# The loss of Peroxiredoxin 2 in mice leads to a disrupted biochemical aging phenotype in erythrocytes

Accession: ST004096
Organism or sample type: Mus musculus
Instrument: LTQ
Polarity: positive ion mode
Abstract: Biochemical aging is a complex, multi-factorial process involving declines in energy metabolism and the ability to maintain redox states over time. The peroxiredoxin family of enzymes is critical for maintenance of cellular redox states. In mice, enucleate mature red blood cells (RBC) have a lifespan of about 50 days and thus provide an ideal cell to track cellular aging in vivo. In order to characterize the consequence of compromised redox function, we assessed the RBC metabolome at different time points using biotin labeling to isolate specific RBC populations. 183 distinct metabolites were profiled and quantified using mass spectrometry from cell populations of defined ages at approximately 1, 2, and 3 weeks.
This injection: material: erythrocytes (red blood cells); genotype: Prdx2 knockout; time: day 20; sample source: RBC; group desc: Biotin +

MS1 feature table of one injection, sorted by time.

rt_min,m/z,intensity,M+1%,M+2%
6.16,594.1,4.7e4,-,-
6.16,804.0,4.2e4,-,-
6.16,300.1,3.8e4,-,-
6.16,404.6,3.4e4,-,-
6.16,382.2,3.4e4,-,-
6.16,313.2,3.2e4,-,-
6.16,361.4,3.0e4,-,-
6.16,331.8,3.0e4,-,-
6.16,479.2,2.7e4,-,-
6.16,888.3,2.6e4,-,-
6.16,290.1,2.5e4,-,-
6.16,784.4,2.3e4,-,-
6.16,902.7,2.3e4,-,-
6.16,543.6,1.9e4,-,-
6.16,267.1,1.7e4,-,-
6.16,928.0,1.5e4,-,-
6.16,481.6,1.5e4,-,-
6.16,275.2,1.5e4,-,-
6.16,250.1,1.4e4,-,-
6.16,451.3,1.3e4,-,-
6.16,276.2,1.3e4,-,-
6.16,535.9,1.2e4,-,-
6.16,358.1,1.2e4,-,-
6.17,700.8,2.7e4,-,-
6.17,416.2,2.6e4,-,-
6.17,574.0,2.4e4,55,-
6.17,823.4,2.4e4,-,-
6.17,555.9,2.2e4,-,-
6.17,372.2,2.2e4,-,-
6.17,226.4,2.2e4,-,-
6.17,270.2,2.1e4,-,-
6.17,509.2,2.0e4,-,-
6.17,662.9,1.9e4,-,-
6.17,291.2,1.9e4,-,-
6.17,551.9,1.9e4,-,-
6.17,388.2,1.9e4,-,-
6.17,626.8,1.9e4,-,-
6.17,749.6,1.8e4,-,-
6.17,600.3,1.7e4,-,-
6.17,688.3,1.6e4,-,-
6.17,348.2,1.5e4,-,-
6.18,414.1,3.9e4,-,-
6.18,825.4,3.8e4,-,-
6.18,886.2,3.3e4,-,-
6.18,344.0,2.5e4,-,-
6.18,661.2,2.0e4,-,-
6.18,583.5,1.6e4,-,-
6.18,680.6,1.6e4,-,-
6.18,539.0,1.5e4,-,-
6.18,729.0,1.5e4,-,-
6.18,459.4,1.5e4,-,-
6.18,898.6,3.6e4,-,-
6.18,311.2,2.8e4,-,-
6.18,377.3,2.8e4,-,-
6.18,582.5,1.9e4,-,-
6.19,183.0,5.8e4,-,-
6.19,549.3,5.7e4,-,-
6.19,302.1,5.3e4,-,-
6.19,745.6,3.9e4,-,-
6.19,280.1,3.9e4,-,-
6.19,406.5,3.7e4,-,-
6.19,192.0,3.5e4,-,-
6.19,306.0,3.4e4,-,-
6.19,855.0,3.0e4,-,-
6.19,345.0,2.6e4,-,-
6.19,704.8,2.5e4,-,-
6.19,314.3,2.4e4,-,-
6.19,848.4,2.3e4,-,-
6.19,912.3,2.1e4,-,-
6.19,221.1,2.0e4,-,-
6.19,710.2,1.8e4,-,-
6.19,429.2,1.8e4,-,-
6.19,444.1,1.7e4,-,-
6.19,511.2,1.6e4,-,-
6.19,465.6,1.6e4,-,-
6.19,447.3,1.5e4,-,-
6.19,659.1,1.3e4,-,-
6.19,476.3,1.3e4,-,-
6.19,893.6,1.2e4,-,-
6.19,408.5,6.3e4,-,-
6.19,360.3,4.3e4,-,-
6.19,756.4,4.3e4,50,-
6.19,528.2,3.9e4,46,-
6.19,797.7,3.7e4,-,-
6.19,549.9,3.6e4,-,-
6.19,297.1,3.4e4,-,-
6.19,189.0,3.0e4,-,-
6.19,284.3,2.8e4,-,-
6.19,477.4,2.7e4,-,-
6.19,265.1,2.7e4,-,-
6.19,337.1,2.5e4,-,-
6.19,904.8,2.5e4,-,-
6.19,387.3,2.5e4,-,-
6.19,782.2,2.5e4,-,-
6.19,491.9,2.3e4,-,-
6.19,405.1,2.3e4,-,-
6.19,456.2,2.2e4,-,-
6.19,346.2,2.1e4,-,-
6.19,864.4,2.0e4,-,-
6.19,529.6,1.9e4,-,-
